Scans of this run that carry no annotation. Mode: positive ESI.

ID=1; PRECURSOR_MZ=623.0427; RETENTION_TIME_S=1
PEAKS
558.017 (335)
541.008 (121)
540.005 (999)
477.989 (330)
475.994 (179)
455.988 (160)
415.973 (121)
413.976 (105)
393.972 (167)
331.956 (57)

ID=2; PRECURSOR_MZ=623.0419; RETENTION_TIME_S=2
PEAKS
558.017 (299)
541.010 (96)
540.006 (999)
477.990 (336)
475.993 (189)
455.986 (168)
415.972 (112)
413.977 (99)
393.969 (170)
331.953 (81)

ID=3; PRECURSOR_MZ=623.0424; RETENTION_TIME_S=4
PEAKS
558.016 (337)
541.010 (137)
540.007 (999)
477.989 (375)
475.995 (170)
455.987 (174)
415.972 (129)
413.978 (115)
393.970 (158)
331.955 (95)

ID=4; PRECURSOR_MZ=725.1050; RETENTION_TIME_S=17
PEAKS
623.030 (155)
622.029 (999)
104.070 (799)
87.044 (99)
86.060 (55)

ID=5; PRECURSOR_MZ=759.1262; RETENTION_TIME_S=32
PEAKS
624.034 (18)
623.031 (150)
622.029 (999)
540.005 (13)
139.094 (14)
138.091 (178)
122.067 (39)
121.064 (425)
103.054 (10)

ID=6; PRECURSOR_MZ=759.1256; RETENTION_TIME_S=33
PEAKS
624.034 (23)
623.032 (168)
622.029 (999)
540.009 (10)
139.095 (22)
138.090 (214)
122.067 (37)
121.064 (378)

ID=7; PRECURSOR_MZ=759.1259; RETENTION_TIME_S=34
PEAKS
624.036 (19)
623.032 (145)
622.029 (999)
139.094 (16)
138.090 (205)
122.068 (34)
121.064 (371)

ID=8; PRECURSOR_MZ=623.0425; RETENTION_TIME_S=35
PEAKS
558.018 (322)
541.010 (123)
540.006 (999)
477.989 (343)
475.995 (188)
455.987 (154)
415.974 (127)
413.976 (117)
393.969 (166)
331.955 (68)

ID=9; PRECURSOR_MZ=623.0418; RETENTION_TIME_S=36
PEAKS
623.032 (999)
558.017 (326)
541.008 (111)
540.006 (937)
477.989 (387)
475.993 (191)
455.989 (126)
415.974 (112)
413.975 (99)
393.970 (140)

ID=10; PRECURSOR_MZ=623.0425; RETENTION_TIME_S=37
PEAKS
558.017 (304)
541.010 (100)
540.006 (999)
477.987 (396)
475.993 (209)
455.987 (148)
415.971 (132)
413.977 (105)
393.972 (175)
331.955 (79)

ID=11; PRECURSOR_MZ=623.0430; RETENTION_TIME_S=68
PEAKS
558.017 (321)
541.010 (100)
540.007 (999)
477.990 (383)
475.992 (248)
455.988 (172)
415.973 (118)
413.978 (108)
393.971 (192)
331.955 (102)

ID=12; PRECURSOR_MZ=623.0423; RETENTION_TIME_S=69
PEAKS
558.018 (301)
541.006 (105)
540.006 (999)
477.988 (374)
475.993 (203)
455.985 (190)
415.972 (130)
413.975 (110)
393.970 (166)
331.955 (81)

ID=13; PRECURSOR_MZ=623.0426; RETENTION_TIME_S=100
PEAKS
558.017 (248)
541.006 (109)
540.006 (999)
477.990 (330)
475.993 (178)
455.988 (137)
415.970 (101)
413.976 (105)
393.971 (182)
331.954 (96)

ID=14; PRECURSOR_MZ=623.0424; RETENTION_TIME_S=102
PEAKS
558.017 (317)
541.006 (90)
540.007 (999)
477.989 (326)
475.993 (184)
455.986 (130)
415.971 (91)
413.975 (100)
393.971 (150)
331.953 (94)

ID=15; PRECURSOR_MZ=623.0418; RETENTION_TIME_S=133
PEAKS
623.033 (981)
558.017 (327)
541.010 (99)
540.006 (999)
477.988 (366)
475.995 (225)
455.988 (184)
415.972 (135)
413.976 (120)
393.969 (160)

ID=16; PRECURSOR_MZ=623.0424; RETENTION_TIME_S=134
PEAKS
558.017 (305)
541.006 (92)
540.006 (999)
477.988 (386)
475.993 (161)
455.987 (164)
415.973 (120)
413.977 (79)
393.971 (160)
331.953 (82)

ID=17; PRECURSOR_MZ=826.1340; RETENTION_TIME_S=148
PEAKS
716.075 (15)
644.008 (21)
623.032 (140)
622.030 (999)
249.059 (14)
205.097 (157)
189.067 (25)
188.070 (295)
159.089 (16)
146.060 (20)

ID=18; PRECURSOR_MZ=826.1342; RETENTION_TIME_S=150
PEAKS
623.032 (129)
622.028 (999)
206.099 (36)
205.096 (170)
204.084 (22)
189.075 (24)
188.070 (309)
146.058 (22)
138.053 (15)
126.052 (12)

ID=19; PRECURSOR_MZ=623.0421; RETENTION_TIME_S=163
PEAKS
558.017 (268)
541.009 (80)
540.006 (999)
477.990 (322)
475.994 (180)
455.988 (170)
415.973 (117)
413.979 (85)
393.970 (205)
331.952 (77)

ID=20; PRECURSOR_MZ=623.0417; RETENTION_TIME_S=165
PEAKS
558.015 (319)
541.008 (100)
540.005 (999)
477.989 (393)
475.993 (167)
455.989 (117)
415.975 (124)
413.978 (105)
393.970 (171)
331.955 (80)

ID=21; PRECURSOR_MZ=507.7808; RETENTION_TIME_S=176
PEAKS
491.237 (140)
474.210 (203)
363.179 (153)
351.189 (121)
337.198 (110)
328.190 (166)
315.176 (132)
314.171 (999)
217.119 (781)
70.065 (129)

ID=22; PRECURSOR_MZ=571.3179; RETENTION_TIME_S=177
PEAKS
371.219 (165)
353.209 (153)
323.196 (292)
245.187 (120)
243.132 (297)
230.114 (999)
216.146 (115)
215.138 (427)
196.134 (107)
70.066 (168)

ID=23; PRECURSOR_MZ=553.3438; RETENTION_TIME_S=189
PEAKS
343.202 (46)
245.131 (73)
244.128 (999)
227.100 (44)
212.102 (57)
211.144 (151)
183.147 (107)
147.075 (156)
130.049 (58)
70.066 (86)

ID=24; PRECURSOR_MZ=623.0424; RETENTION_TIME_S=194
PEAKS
558.017 (292)
541.011 (91)
540.006 (999)
477.990 (394)
475.993 (205)
455.986 (158)
415.971 (129)
413.977 (114)
393.971 (181)
331.953 (67)

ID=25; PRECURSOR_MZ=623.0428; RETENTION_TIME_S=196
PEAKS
558.016 (291)
541.007 (99)
540.006 (999)
477.988 (362)
475.995 (199)
455.985 (146)
415.972 (122)
413.975 (101)
393.972 (176)
351.957 (77)

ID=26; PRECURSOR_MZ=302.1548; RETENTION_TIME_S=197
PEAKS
170.062 (97)
160.095 (80)
159.091 (999)
144.081 (221)
142.065 (313)
132.080 (718)
130.065 (296)
117.055 (188)
116.068 (135)
114.051 (112)

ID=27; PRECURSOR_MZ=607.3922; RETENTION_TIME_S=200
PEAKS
395.264 (253)
367.269 (122)
297.200 (192)
296.196 (813)
214.126 (152)
213.123 (999)
198.131 (90)
197.128 (623)
169.133 (258)
70.065 (93)

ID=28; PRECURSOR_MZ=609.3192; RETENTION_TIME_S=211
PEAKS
396.276 (62)
395.265 (189)
303.084 (116)
297.200 (77)
296.196 (838)
214.124 (132)
213.123 (999)
199.145 (97)
197.128 (641)
169.135 (155)

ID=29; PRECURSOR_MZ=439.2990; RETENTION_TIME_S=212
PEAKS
326.208 (389)
230.159 (160)
229.154 (999)
212.150 (49)
195.114 (62)
183.147 (216)
126.057 (54)
98.058 (139)
86.097 (59)
70.065 (810)

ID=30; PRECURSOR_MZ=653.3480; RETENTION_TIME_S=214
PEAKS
653.336 (999)

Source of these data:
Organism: Homo sapiens
Mass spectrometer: maXis
Clinical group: Crohn's disease
Material: feces
Dataset: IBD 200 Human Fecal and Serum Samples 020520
